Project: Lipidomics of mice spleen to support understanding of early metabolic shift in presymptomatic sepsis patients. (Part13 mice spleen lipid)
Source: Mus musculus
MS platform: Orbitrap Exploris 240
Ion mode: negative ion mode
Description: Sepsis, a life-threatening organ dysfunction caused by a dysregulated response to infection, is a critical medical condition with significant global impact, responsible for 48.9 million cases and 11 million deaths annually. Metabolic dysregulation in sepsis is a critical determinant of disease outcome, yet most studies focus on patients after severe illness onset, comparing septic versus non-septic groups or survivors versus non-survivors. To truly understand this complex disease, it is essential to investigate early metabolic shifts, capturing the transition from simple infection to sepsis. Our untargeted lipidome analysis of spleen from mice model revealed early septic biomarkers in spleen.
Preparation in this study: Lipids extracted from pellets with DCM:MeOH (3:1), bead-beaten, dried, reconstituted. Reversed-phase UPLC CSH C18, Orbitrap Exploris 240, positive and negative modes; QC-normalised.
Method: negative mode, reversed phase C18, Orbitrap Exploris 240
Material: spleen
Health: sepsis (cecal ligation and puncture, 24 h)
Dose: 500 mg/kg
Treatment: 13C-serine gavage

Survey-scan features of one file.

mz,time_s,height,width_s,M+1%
361.889,773,1.8e5,4,-
313.968,773,1.8e5,3,-
205.988,773,1.5e5,3,-
305.936,773,1.4e5,32,-
307.936,773,1.3e5,5,-
227.894,773,1.3e5,3,-
420.841,773,1.2e5,3,-
482.812,773,1.1e5,3,-
610.541,775,2.6e5,13,42
600.513,777,1.0e5,13,-
1090.059,782,6.5e5,6,85
1110.118,782,4.1e5,7,87
297.869,782,1.2e5,150,-
1055.092,782,1.2e5,7,103
1128.035,782,1.1e5,5,61
1138.066,782,1.1e5,9,85
242.898,783,1.1e5,32,-
1003.170,784,8.2e5,7,72
1001.171,784,6.7e5,7,95
1162.052,784,2.3e5,7,72
1152.020,784,2.3e5,5,79
1088.156,784,2.0e5,7,-
1151.022,784,1.9e5,6,-
1024.178,784,1.6e5,6,-
1150.020,784,1.5e5,5,-
220.814,784,1.3e5,26,-
1116.136,784,1.0e5,8,54
718.539,784,2.2e5,7,44
1065.137,784,2.2e5,7,41
1160.052,784,1.8e5,7,104
728.559,784,1.8e5,7,39
1252.104,785,1.1e5,5,-
416.074,786,1.2e5,4,-
616.224,786,1.1e5,12,54
1232.197,787,2.1e5,5,64
492.109,787,2.1e5,16,27
1178.200,787,1.4e5,5,-
493.242,788,3.4e5,12,-
1229.204,788,2.1e5,5,-
926.081,788,1.7e5,2,60
607.329,788,1.3e5,7,-
938.110,788,1.3e5,3,70
1292.165,788,1.3e5,6,50
1151.188,788,1.1e5,5,-
917.186,788,1.7e5,3,72
421.226,788,1.0e5,11,-
776.560,789,5.0e5,5,44
683.173,789,2.2e5,3,-
1155.187,789,1.4e5,5,-
1237.143,790,2.3e5,4,-
378.918,790,1.9e5,129,-
325.184,790,6.7e5,29,-
242.943,790,6.3e5,97,-
800.625,790,6.1e5,5,58
1203.131,790,5.4e5,7,73
1240.139,790,5.0e5,6,-
339.200,790,3.7e5,20,-
1211.263,790,2.5e5,5,-
1216.102,791,5.7e5,6,62
203.074,791,5.4e5,5,-
298.047,791,3.5e5,3,-
1213.249,791,3.3e5,6,73
1212.263,791,3.1e5,5,-
508.876,791,2.9e5,7,-
1211.156,791,2.5e5,18,-
1135.247,791,2.2e5,5,-
294.885,791,1.9e5,9,-
936.112,792,5.3e5,5,-
201.071,792,4.5e5,3,-
858.622,792,4.4e5,6,-
1242.140,792,3.8e5,5,-
1202.126,792,3.4e5,7,-
953.122,792,3.4e5,6,83
227.495,792,3.3e5,5,-
1133.249,792,3.0e5,4,-
288.936,792,2.7e5,162,-
1183.203,792,2.0e5,6,-
752.559,792,4.3e5,5,46
935.113,792,3.6e5,4,-
1238.142,792,3.4e5,7,106
884.637,792,3.0e5,5,-
1241.141,792,2.9e5,7,-
440.889,792,2.8e5,174,-
981.116,792,2.2e5,5,-
1063.138,793,5.8e5,7,-
1212.159,793,2.5e5,13,-
922.150,793,1.9e5,3,-
1006.167,794,4.4e5,8,-
1087.213,794,3.3e5,3,-
1086.217,794,2.8e5,3,-
377.272,794,1.5e5,14,-
992.205,794,3.5e5,3,67
991.203,794,3.4e5,3,-
256.955,794,2.4e5,21,-
1185.733,794,2.2e5,4,-
1001.104,794,1.8e5,3,-
1111.117,794,1.8e5,2,-
1110.118,794,1.4e5,6,-
662.573,795,3.1e5,4,43
764.558,795,2.4e5,4,-
1002.100,795,2.3e5,3,60
652.544,795,1.3e5,3,-
1381.857,795,4.6e5,5,75
1201.121,795,2.1e5,5,-
1088.130,796,4.7e5,10,60
1290.173,796,4.6e5,30,-
843.661,796,4.4e5,4,47
493.242,796,3.5e5,15,-
846.562,796,9.7e4,5,-
1161.217,797,5.8e5,4,101
817.644,797,2.8e5,5,56
255.822,797,1.2e5,9,-
1355.838,797,1.2e5,4,-
885.636,797,1.1e5,6,-
857.675,797,5.4e5,5,63
794.570,797,3.7e5,5,62
949.163,797,2.1e5,5,-
1092.057,797,9.7e4,5,-
1005.168,798,7.5e5,4,-
971.191,798,5.1e5,4,-
770.570,798,5.0e5,9,51
820.584,798,3.3e5,5,63
869.646,798,3.1e5,4,43
1084.189,798,3.1e5,4,-
210.950,798,2.5e5,20,-
1221.192,798,1.8e5,6,103
1294.162,798,1.8e5,18,61
1040.211,798,1.4e5,4,-
881.139,798,1.2e5,3,-
498.847,798,1.0e5,5,-
842.628,799,5.8e5,4,51
920.644,799,2.6e5,4,76
950.165,799,2.4e5,5,64
1007.166,799,2.0e5,4,-
1034.185,799,1.4e5,3,-
1041.198,799,1.3e5,4,79
988.631,799,1.2e5,3,-
838.557,799,1.1e5,5,-
804.589,799,2.3e5,10,49
205.840,799,1.8e5,20,-
346.018,799,1.1e5,8,-
502.137,800,2.3e5,14,35
221.842,800,2.2e5,19,-
299.002,800,2.2e5,22,-
261.892,800,1.7e5,18,-
492.109,800,1.6e5,14,-
257.819,800,1.2e5,7,-
229.921,800,1.2e5,8,-
494.244,800,9.9e4,14,-
688.589,801,4.0e5,4,48
678.559,801,2.2e5,3,-
207.837,801,1.8e5,19,-
1236.154,801,1.7e5,11,-
215.869,801,1.6e5,18,-
705.579,801,1.5e5,3,72
609.557,801,3.0e5,7,-
1293.164,801,2.9e5,20,-
446.905,801,1.9e5,6,-
607.328,801,1.6e5,9,-
1239.170,802,1.8e5,11,96
796.584,802,1.4e5,5,-
231.932,802,1.3e5,20,-
626.548,802,1.2e5,8,-
225.897,802,1.1e5,20,-
644.850,802,1.1e5,5,-
1097.159,803,2.4e5,4,105
1235.156,803,1.8e5,3,-
1242.077,803,1.7e5,3,80
512.166,803,1.5e5,13,-
1100.160,803,1.4e5,5,-
368.889,803,1.4e5,16,-
971.190,803,4.4e5,3,-
1161.218,803,4.2e5,4,-
219.845,803,3.5e5,20,-
1164.217,803,3.1e5,4,68
610.561,803,1.7e5,9,-
1237.149,803,1.7e5,10,-
1115.060,803,1.6e5,5,78
1250.105,803,1.6e5,9,124
846.606,803,1.6e5,4,-
294.953,803,1.5e5,14,-
1085.127,804,8.1e5,13,-
1162.053,804,8.0e5,5,74
792.612,804,6.0e5,5,58
1180.204,804,5.5e5,11,74
1233.199,804,5.2e5,12,50
1084.144,804,3.9e5,5,-
1238.165,804,2.2e5,20,-
1150.026,804,2.1e5,5,104
1157.179,804,1.9e5,15,77
1117.057,804,1.8e5,5,89
1312.069,804,1.8e5,9,-
1174.195,804,1.7e5,7,-
982.535,804,1.6e5,3,-
316.948,804,1.5e5,15,-
300.902,804,1.2e5,20,-
1216.152,804,1.1e5,8,94
846.562,805,7.8e5,4,48
802.575,805,7.1e5,4,45
1160.054,805,5.1e5,5,115
1152.022,805,3.8e5,3,53
1292.168,805,3.5e5,20,-
1171.085,805,3.4e5,5,70
953.123,805,2.7e5,5,84
908.532,805,2.6e5,5,-
1121.206,805,2.6e5,7,54
341.049,805,2.4e5,16,-
1170.084,805,2.4e5,7,-
843.659,805,2.3e5,5,-
844.663,805,2.1e5,3,-
616.224,805,1.5e5,12,-
836.534,805,1.4e5,3,-
870.563,805,1.2e5,3,-
1186.141,805,1.2e5,6,114
914.550,805,2.8e5,5,58
1214.153,805,2.8e5,25,-
745.138,805,1.9e5,4,-
1021.220,806,5.8e5,3,55
1020.222,806,5.5e5,3,-
221.025,806,3.1e5,22,-
744.139,806,2.3e5,3,-
239.950,806,1.0e5,5,-
995.261,807,4.2e5,3,93
910.653,807,2.3e5,5,70
263.890,807,9.7e4,3,-
1178.775,807,2.7e5,3,76
255.823,807,1.1e5,3,-
607.328,808,1.4e5,4,-
492.362,808,1.3e5,19,-
226.966,808,1.2e5,14,-
618.221,808,1.2e5,3,-
692.339,809,4.5e5,4,-
259.934,809,1.4e5,7,-
371.900,809,1.2e5,8,-
644.851,809,1.1e5,5,-
1110.118,809,7.7e5,4,108
1037.197,809,6.1e5,4,86
1151.188,809,5.5e5,11,-
1055.091,809,3.2e5,3,86
1216.132,809,2.2e5,3,105
306.919,809,1.2e5,6,-
895.154,810,8.6e5,3,-
806.103,810,5.2e5,4,-
972.188,810,4.6e5,3,-
1057.088,810,3.8e5,3,46
378.918,810,3.6e5,11,-
1101.170,810,3.3e5,5,60
702.544,810,3.1e5,4,41
1125.175,810,2.1e5,4,91
1205.102,810,2.1e5,3,120
514.893,810,1.6e5,13,-
439.888,810,1.1e5,5,-
1012.137,810,1.0e5,7,-
310.931,810,3.5e5,32,-
848.578,810,2.3e5,3,-
297.153,810,1.9e5,18,-
343.995,810,1.4e5,21,-
217.866,810,1.3e5,18,-
205.988,810,1.0e5,9,-
1267.227,811,2.2e5,3,61
1099.180,811,2.0e5,8,-
1265.226,811,1.2e5,3,-
1042.119,812,8.2e5,3,59
1040.122,812,6.9e5,3,90
1032.092,812,5.8e5,3,79
833.189,812,4.3e5,3,60
1030.094,812,4.2e5,3,83
964.211,812,4.2e5,2,-
868.643,813,2.5e5,4,-
840.656,813,2.4e5,3,-
796.546,813,2.0e5,3,-
1240.169,813,1.6e5,3,-
1122.142,814,7.6e5,3,-
1128.175,814,5.9e5,3,106
1156.187,814,3.0e5,9,-
949.163,814,3.4e5,5,95
872.682,814,3.2e5,3,-
1071.167,815,3.3e5,7,86
921.150,815,2.9e5,5,-
804.591,816,5.8e5,5,52
1061.637,816,5.2e5,5,-
822.600,816,5.0e5,5,60
1073.166,816,4.5e5,7,-
983.619,816,3.2e5,5,-
846.562,816,3.0e5,3,-
1002.597,816,3.0e5,5,78
203.074,816,7.0e5,4,-
1017.728,816,5.2e5,3,-
874.664,816,4.8e5,5,47
1016.725,816,4.5e5,3,-
909.636,816,3.3e5,4,-
1123.607,816,2.9e5,3,-
1221.180,816,2.6e5,7,99
227.494,816,2.5e5,5,-
1323.187,816,2.4e5,4,-
1259.142,816,2.1e5,7,-
1314.156,816,2.0e5,5,-
1159.165,816,2.0e5,11,-
877.212,817,5.0e5,3,-
1055.619,817,4.6e5,6,54
878.216,817,4.5e5,3,-
879.215,817,4.1e5,4,-
1287.277,817,3.7e5,4,88
201.071,817,3.5e5,5,-
1301.171,817,2.9e5,4,-
936.112,817,2.8e5,5,-
1198.286,817,2.7e5,3,-
1312.160,817,2.7e5,5,-
1228.219,817,2.3e5,6,-
421.226,817,1.6e5,9,-
1291.171,818,5.1e5,4,-
1289.173,818,5.1e5,9,-
915.632,818,4.1e5,6,75
833.188,818,3.1e5,3,-
941.636,818,3.0e5,6,86
1326.192,818,2.0e5,6,-
1275.210,818,8.0e5,5,90
593.122,818,7.9e5,5,-
861.183,818,6.4e5,3,72
594.122,818,5.2e5,5,-
834.622,818,3.7e5,4,-
821.629,818,3.2e5,5,-
1023.218,818,2.9e5,3,-
1324.191,818,2.7e5,4,-
1252.148,819,7.6e5,7,99
1099.194,819,6.8e5,7,91
1097.202,819,6.0e5,8,97
860.637,819,4.7e5,7,52
595.120,819,4.0e5,3,-
967.633,819,4.0e5,4,-
730.575,819,3.0e5,3,52
1009.130,819,2.6e5,3,87
1029.603,819,2.4e5,2,-
1074.166,819,2.3e5,3,-
461.115,819,2.1e5,3,-
937.109,819,1.7e5,3,-
1212.154,819,1.6e5,6,114
889.617,819,1.3e5,3,-
1152.189,820,7.9e5,5,111
942.205,820,5.5e5,4,-
657.512,820,2.9e5,3,-
491.359,820,2.9e5,16,-
1161.225,820,6.0e5,5,91
1159.238,820,3.7e5,3,103
730.338,820,2.8e5,3,37
729.474,820,2.6e5,3,-
728.341,820,2.2e5,3,45
210.950,820,1.9e5,16,-
740.367,820,1.6e5,3,-
957.231,820,1.5e5,3,-
1216.148,820,1.3e5,5,-
239.949,820,1.1e5,14,-
256.955,821,1.6e5,15,-
1293.169,821,1.6e5,6,-
508.876,821,1.1e5,15,-
225.897,821,1.0e5,15,-
1211.155,821,9.9e4,5,-
1277.095,822,4.2e5,6,121
754.575,822,1.9e5,6,-
1214.158,822,1.3e5,6,-
1239.172,822,1.3e5,3,-
504.135,822,1.1e5,14,-
886.654,822,2.2e5,6,48
781.594,822,2.2e5,5,-
883.689,822,9.9e4,5,-
219.845,823,2.6e5,15,-
769.623,823,2.0e5,3,50
221.842,823,1.9e5,15,-
263.889,823,1.1e5,15,-
936.669,824,2.5e5,4,56
1076.118,824,5.7e5,3,69
1065.222,824,5.6e5,3,98
1074.116,824,4.0e5,3,99
1084.148,824,2.8e5,3,-
1066.089,824,1.8e5,3,83
1206.057,824,1.8e5,3,109
1449.971,824,1.2e5,3,-
1064.089,824,1.1e5,3,-
1296.111,824,1.1e5,3,90
1369.151,825,1.3e5,6,-
1042.121,826,6.6e5,5,72
1050.150,826,3.8e5,5,85
964.211,826,3.5e5,5,-
521.083,826,3.4e5,4,36
1032.092,826,3.3e5,4,55
1030.092,826,2.1e5,4,70
715.573,826,1.9e5,4,-
910.653,826,1.4e5,4,59
1040.122,826,5.7e5,5,104
1030.159,826,3.5e5,4,-
977.231,826,3.5e5,4,90
862.184,826,2.2e5,4,71
861.184,826,2.2e5,4,-
1191.097,826,1.8e5,3,-
1072.169,826,1.7e5,3,-
661.110,826,1.7e5,4,58
1428.119,826,1.4e5,13,114
371.901,826,1.1e5,15,-
1156.188,827,3.2e5,5,-
1391.003,827,2.5e5,8,89
